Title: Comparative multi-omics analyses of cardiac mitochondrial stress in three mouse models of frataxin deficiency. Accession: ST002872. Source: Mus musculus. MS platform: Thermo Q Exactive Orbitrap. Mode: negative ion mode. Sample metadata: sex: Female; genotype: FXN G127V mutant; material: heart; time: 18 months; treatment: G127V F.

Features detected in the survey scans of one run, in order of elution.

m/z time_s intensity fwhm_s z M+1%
155.010 851 2.2e4 118 - -
181.050 851 2.0e4 244 - -
206.046 851 1.6e4 102 - -
137.044 851 1.5e4 20 - -
763.044 853 3.8e4 17 - -
243.062 853 3.0e4 45 - -
149.988 853 2.3e4 193 - -
213.026 853 1.7e4 18 - -
687.050 854 1.7e5 16 - -
807.008 854 3.2e4 16 - -
217.980 854 2.9e4 15 - -
271.022 854 1.9e4 12 - -
387.045 855 1.0e5 13 - -
261.073 855 7.1e4 12 - -
709.032 855 3.1e4 18 - -
136.007 855 2.8e4 12 - -
299.006 855 2.5e4 33 - -
238.981 855 2.4e4 49 - -
256.991 855 2.2e4 41 - -
283.028 855 1.6e4 30 - -
170.082 855 1.5e4 21 - -
260.976 857 5.8e4 49 - -
150.001 857 3.3e4 13 - -
282.957 857 2.3e4 33 - -
181.009 857 1.8e4 15 - -
409.026 857 1.8e4 8 - -
168.005 857 1.5e4 38 - -
181.947 857 1.5e4 8 - -
194.906 858 1.1e5 36 - -
388.993 858 3.2e4 12 - -
149.989 858 1.9e4 47 - -
189.124 859 9.6e4 20 - -
395.087 859 6.7e4 16 - -
311.049 859 4.0e4 12 - -
154.928 859 3.3e4 51 - -
195.906 859 2.3e4 28 - -
292.915 859 2.3e4 47 - -
166.054 859 1.6e4 34 - -
247.057 862 8.7e4 12 - -
150.001 862 3.7e4 11 - -
229.046 862 2.4e4 11 - -
132.995 862 1.6e4 5 - -
106.041 862 1.4e4 21 - -
168.981 863 1.3e5 18 - -
116.983 863 4.4e4 61 - -
210.972 863 3.5e4 13 - -
186.965 863 2.8e4 12 - -
272.883 863 2.2e4 26 - -
288.950 863 2.1e4 7 - -
143.021 863 1.5e4 20 - -
351.057 865 1.3e5 9 - -
205.035 865 8.9e4 16 - -
103.004 866 8.1e4 29 - -
388.008 866 8.0e4 16 - -
270.925 866 2.1e4 7 - -
131.054 866 2.0e4 199 - -
173.118 866 1.5e4 38 - -
208.937 867 2.3e4 9 - -
254.904 867 2.2e4 20 - -
304.982 867 2.2e4 16 - -
174.937 868 1.5e5 22 - -
166.975 868 1.4e5 14 - -
282.953 868 4.8e4 14 - -
176.926 868 3.5e4 12 - -
356.990 868 3.0e4 18 - -
194.917 870 5.8e4 7 - -
535.084 870 5.0e4 25 2 47
744.083 870 4.4e4 17 - -
288.987 870 3.9e4 18 - -
154.026 870 3.9e4 89 - -
177.032 870 3.1e4 281 - -
96.956 870 2.9e4 9 - -
125.061 870 1.5e4 9 - -
371.538 871 1.3e5 17 2 27
183.011 871 4.1e4 14 - -
330.842 871 2.7e4 12 - -
183.507 871 2.1e4 7 - -
463.993 872 1.8e5 13 1 15
176.917 872 7.3e4 14 - -
583.942 872 5.5e4 9 - -
485.974 872 4.9e4 13 - -
218.905 872 4.7e4 18 - -
192.030 872 2.7e4 289 - -
114.030 872 2.3e4 83 - -
553.932 872 2.2e4 8 - -
171.041 872 1.6e4 34 - -
127.076 872 1.5e4 91 - -
195.927 874 1.4e5 14 - -
196.885 874 9.1e4 18 - -
320.977 874 6.6e4 16 - -
98.964 874 4.8e4 18 - -
112.015 874 4.7e4 86 - -
160.025 874 4.4e4 25 - -
150.001 874 3.5e4 32 - -
254.894 874 2.7e4 10 - -
119.039 874 2.0e4 80 - -
204.030 874 2.0e4 248 - -
144.045 874 1.9e4 252 - -
128.040 874 1.8e4 26 - -
197.045 874 1.6e4 38 - -
167.504 875 7.6e4 14 - -
314.877 875 7.1e4 14 - -
168.030 875 4.8e4 350 - -
455.964 875 3.1e4 14 - -
135.031 875 2.0e4 12 - -
176.046 875 1.8e4 246 - -
80.975 875 1.8e4 37 - -
137.044 875 1.7e4 24 - -
185.045 875 1.5e4 45 - -
433.983 876 8.3e4 14 - -
336.858 876 8.1e4 14 - -
131.082 876 8.0e4 20 - -
194.918 876 6.4e4 13 - -
259.839 876 5.6e4 14 - -
97.959 876 4.3e4 14 - -
604.069 876 3.3e4 18 - -
96.957 876 3.3e4 11 - -
314.886 876 2.3e4 17 - -
292.895 876 2.2e4 14 - -
119.030 876 2.2e4 285 - -
135.895 876 1.8e4 49 - -
158.950 876 1.6e4 54 - -
178.963 878 6.7e4 21 - -
357.998 878 3.2e4 22 - -
304.924 878 1.7e4 16 - -
138.039 878 1.5e4 49 - -
238.891 879 3.9e4 17 - -
380.543 879 2.1e4 11 - -
205.025 879 2.0e4 102 - -
232.883 879 1.9e4 14 - -
154.919 879 1.7e4 17 - -
127.034 879 1.6e4 29 - -
338.854 879 1.6e4 9 - -
218.914 879 1.5e4 8 - -
442.017 880 5.3e4 25 - -
118.942 880 4.4e4 22 - -
254.949 880 3.0e4 18 - -
260.873 880 1.8e4 11 - -
223.009 880 1.5e4 18 - -
216.918 882 1.4e5 24 - -
336.868 882 4.7e4 20 - -
218.944 882 2.6e4 20 - -
201.113 882 1.8e4 176 - -
181.938 882 1.6e4 8 - -
292.905 882 1.5e4 20 - -
200.945 883 5.1e4 24 - -
200.961 883 3.0e4 54 - -
298.024 883 2.4e4 21 - -
111.045 883 2.3e4 161 - -
252.915 883 1.8e4 21 - -
97.041 883 1.6e4 9 - -
121.004 883 1.5e4 29 - -
159.114 884 1.6e5 22 1 9
238.901 884 3.6e4 13 - -
270.925 884 3.5e4 7 - -
314.896 884 3.4e4 26 - -
246.992 884 1.7e4 8 - -
194.906 886 1.0e5 9 - -
336.878 886 2.7e4 16 - -
185.057 887 1.5e4 36 - -
343.050 888 2.0e4 11 - -
119.031 888 1.7e4 20 - -
328.925 888 1.6e4 11 - -
216.928 890 7.4e4 15 - -
176.936 890 4.0e4 17 - -
174.947 890 2.5e4 19 - -
314.905 890 2.1e4 15 - -
149.989 890 1.6e4 11 - -
118.969 890 1.5e4 7 - -
298.931 891 2.7e4 13 - -
336.887 891 2.0e4 7 - -
276.940 891 1.9e4 7 - -
143.021 891 1.8e4 32 - -
119.025 894 1.8e4 33 - -
112.015 895 4.0e4 167 - -
175.040 895 1.9e4 26 - -
482.961 895 1.8e4 16 - -
191.010 896 1.3e5 10 - -
191.034 896 4.5e4 28 - -
135.031 896 2.4e4 60 - -
85.029 898 1.7e5 22 - -
191.008 898 6.4e4 14 - -
178.051 898 4.7e4 416 - -
112.987 898 2.8e4 13 - -
191.003 898 2.3e4 17 - -
119.039 898 2.1e4 166 - -
98.036 898 1.6e4 71 - -
200.056 898 1.6e4 30 - -
310.978 899 1.2e5 24 - -
191.089 899 4.7e4 18 - -
202.026 899 3.6e4 170 - -
332.948 899 2.2e4 28 - -
334.936 899 1.7e4 22 - -
405.028 900 8.9e4 12 - -
310.965 900 5.3e4 20 - -
427.010 900 2.6e4 13 - -
88.012 900 2.6e4 205 - -
408.956 900 2.6e4 18 - -
165.056 900 2.2e4 251 - -
290.945 900 1.9e4 17 - -
276.109 900 1.9e4 86 - -
173.017 900 1.8e4 10 - -
184.954 900 1.8e4 17 - -
524.987 900 1.7e4 10 - -
100.012 900 1.6e4 220 - -
118.030 900 1.6e4 36 - -
217.016 901 6.8e4 21 - -
168.999 901 6.3e4 16 - -
332.960 901 5.0e4 25 - -
218.006 901 3.4e4 244 - -
405.016 901 2.9e4 12 - -
326.943 901 2.4e4 17 - -
128.040 901 2.3e4 44 - -
458.948 901 2.2e4 60 - -
442.974 901 2.0e4 13 - -
173.118 901 2.0e4 156 - -
153.067 901 1.7e4 26 - -
197.057 901 1.6e4 220 - -
143.054 901 1.6e4 172 - -
170.997 901 1.5e4 14 - -
288.988 903 7.2e4 17 - -
293.997 903 7.0e4 24 - -
144.981 903 1.7e4 229 - -
173.015 903 1.5e4 10 - -
99.028 903 1.5e4 8 - -
191.011 904 1.4e5 20 - -
273.022 904 4.2e4 18 - -
232.988 904 4.0e4 21 - -
191.091 904 3.8e4 9 - -
372.970 904 3.7e4 24 - -
312.955 904 2.5e4 24 - -
552.998 904 2.4e4 20 - -
186.041 904 1.7e4 24 - -
213.002 905 1.4e5 21 - -
304.188 905 1.1e5 22 1 16
360.971 905 7.1e4 52 - -
295.004 905 6.2e4 22 - -
190.952 905 3.6e4 16 - -
130.061 905 2.4e4 252 - -
357.001 905 2.0e4 18 - -
158.127 905 1.9e4 233 - -
191.031 907 4.8e4 20 - -
80.975 907 1.9e4 163 - -
370.990 907 1.7e4 17 - -
340.993 908 2.0e4 18 - -
239.140 908 1.8e4 39 - -
216.020 908 1.5e4 16 - -
230.151 909 4.7e4 20 - -
304.061 912 3.7e4 18 - -
182.009 912 2.0e4 182 - -
177.055 913 1.6e4 32 - -
157.014 913 1.6e4 39 - -
214.969 916 2.3e4 19 - -
175.040 916 1.7e4 24 - -
150.001 917 3.2e4 13 - -
422.087 919 2.6e4 16 - -
560.043 919 1.5e4 9 - -
254.959 920 3.5e4 156 - -
119.024 921 1.9e4 45 - -
484.048 923 5.0e4 16 - -
199.134 923 1.8e4 28 - -
276.941 923 1.8e4 41 - -
260.963 924 1.5e4 29 - -
238.981 925 1.8e4 167 - -
196.025 927 1.5e4 20 - -
323.146 929 3.4e4 20 - -
154.965 931 6.3e4 23 - -
121.031 932 9.4e4 326 - -
237.098 932 1.5e4 50 - -
150.001 933 2.9e4 16 - -
235.046 933 1.7e4 5 - -
168.041 933 1.6e4 55 - -
156.001 933 1.5e4 132 - -
117.023 933 1.5e4 11 - -
114.030 935 1.6e4 9 - -
116.983 936 6.4e4 35 - -
114.936 937 6.2e4 17 - -
180.041 937 1.7e4 188 - -
128.031 937 1.5e4 9 - -
109.007 939 2.4e4 13 - -
148.015 939 1.8e4 141 - -
156.005 944 5.4e4 137 - -
150.001 944 2.8e4 17 - -
180.066 944 2.6e4 33 - -
117.075 944 2.0e4 243 - -
239.140 944 2.0e4 134 - -
119.025 944 1.7e4 50 - -
237.124 945 3.8e4 217 - -
169.098 945 2.3e4 245 - -
227.101 947 8.1e4 23 - -
203.057 947 2.9e4 25 - -
265.057 948 6.2e4 20 - -
154.928 948 3.8e4 147 - -
114.030 948 1.9e4 25 - -
137.987 948 1.9e4 63 - -
385.016 948 1.7e4 16 - -
347.060 949 2.4e4 23 - -
287.110 949 2.0e4 20 - -
168.005 949 1.9e4 125 - -
108.997 949 1.6e4 105 - -
303.088 949 1.6e4 19 - -
240.871 951 2.7e4 35 - -
336.887 951 1.6e4 54 - -
181.947 951 1.5e4 63 - -
579.027 952 4.4e4 17 - -
154.026 952 3.7e4 121 - -
237.871 952 2.5e4 36 - -
128.040 952 1.9e4 39 - -
314.905 952 1.8e4 59 - -
171.041 952 1.5e4 149 - -
114.936 953 5.3e4 12 - -
238.870 953 2.6e4 32 - -
289.010 955 2.3e4 15 - -
162.893 955 1.8e4 29 - -
234.872 956 1.7e4 37 - -
121.004 956 1.5e4 59 - -
98.967 959 4.1e4 186 - -
150.001 959 2.8e4 11 - -
135.031 961 1.8e4 9 - -
114.936 964 5.9e4 95 - -
175.051 964 2.1e4 249 - -
92.034 965 2.2e4 242 - -
149.989 965 1.6e4 43 - -
119.025 969 1.6e4 16 - -
89.046 969 1.5e4 19 - -
125.061 969 1.5e4 29 - -
123.056 971 7.6e4 531 - -
177.032 972 3.4e4 114 - -
128.030 972 2.3e4 154 - -
166.054 972 1.6e4 168 - -
209.057 972 1.5e4 37 - -
235.953 975 3.1e4 63 - -
206.046 975 1.6e4 71 - -
237.098 975 1.5e4 106 - -
337.111 976 3.1e4 24 - -
170.997 976 1.5e4 60 - -
131.082 977 9.9e4 25 - -
128.039 977 3.5e4 12 - -
174.102 977 1.8e4 24 - -
255.107 979 1.4e5 25 1 8
231.063 979 2.9e4 24 - -
208.934 979 2.3e4 60 - -
171.030 979 1.6e4 106 - -
331.094 979 1.5e4 20 - -
293.063 980 5.2e4 25 - -
271.081 980 4.8e4 24 - -
209.081 980 2.4e4 23 - -
137.940 980 1.7e4 149 - -
270.102 981 6.4e4 258 - -
150.001 981 3.1e4 32 - -
113.061 983 2.8e4 248 - -
375.066 983 1.8e4 24 - -
199.097 984 1.7e4 137 - -
173.057 984 1.5e4 9 - -
203.023 985 4.4e4 247 - -
139.040 985 3.4e4 247 - -
188.056 985 2.0e4 171 - -
114.030 985 1.8e4 19 - -
135.031 987 1.9e4 35 - -
113.989 988 3.2e4 259 - -
197.045 988 1.7e4 167 - -
127.034 988 1.5e4 13 - -
138.039 991 1.5e4 71 - -
137.044 992 1.8e4 108 - -
276.941 995 2.1e4 90 - -
192.958 995 1.9e4 168 - -
135.056 995 1.8e4 182 - -
89.047 995 1.5e4 42 - -
145.041 996 2.1e4 196 - -
114.030 996 1.7e4 9 - -
272.883 997 8.0e4 67 - -
119.025 997 1.5e4 19 - -
196.910 997 1.4e4 39 - -
174.992 999 6.8e4 183 - -
276.109 999 1.5e4 68 - -
167.035 1000 5.4e4 411 - -
132.982 1000 2.0e4 242 - -
185.045 1000 1.8e4 126 - -
273.883 1003 1.7e4 82 - -
250.948 1004 2.7e4 118 - -
198.959 1004 2.2e4 179 - -
196.984 1004 2.2e4 39 - -
406.902 1004 1.7e4 91 - -
94.030 1006 7.0e4 367 - -
157.025 1006 1.5e4 57 - -
216.854 1007 1.8e4 35 - -
292.958 1010 4.0e4 107 - -
394.906 1010 2.0e4 138 - -
358.943 1011 1.8e4 71 - -
328.925 1014 3.9e4 107 - -
179.045 1015 5.0e4 385 - -
148.023 1015 2.2e4 85 - -
192.911 1016 4.3e4 82 - -
150.001 1016 2.7e4 53 - -
118.030 1016 1.8e4 138 - -
177.055 1016 1.5e4 93 - -
222.028 1018 4.3e4 164 - -
180.017 1019 2.5e4 87 - -
138.039 1019 1.5e4 43 - -
109.029 1020 8.4e4 325 - -
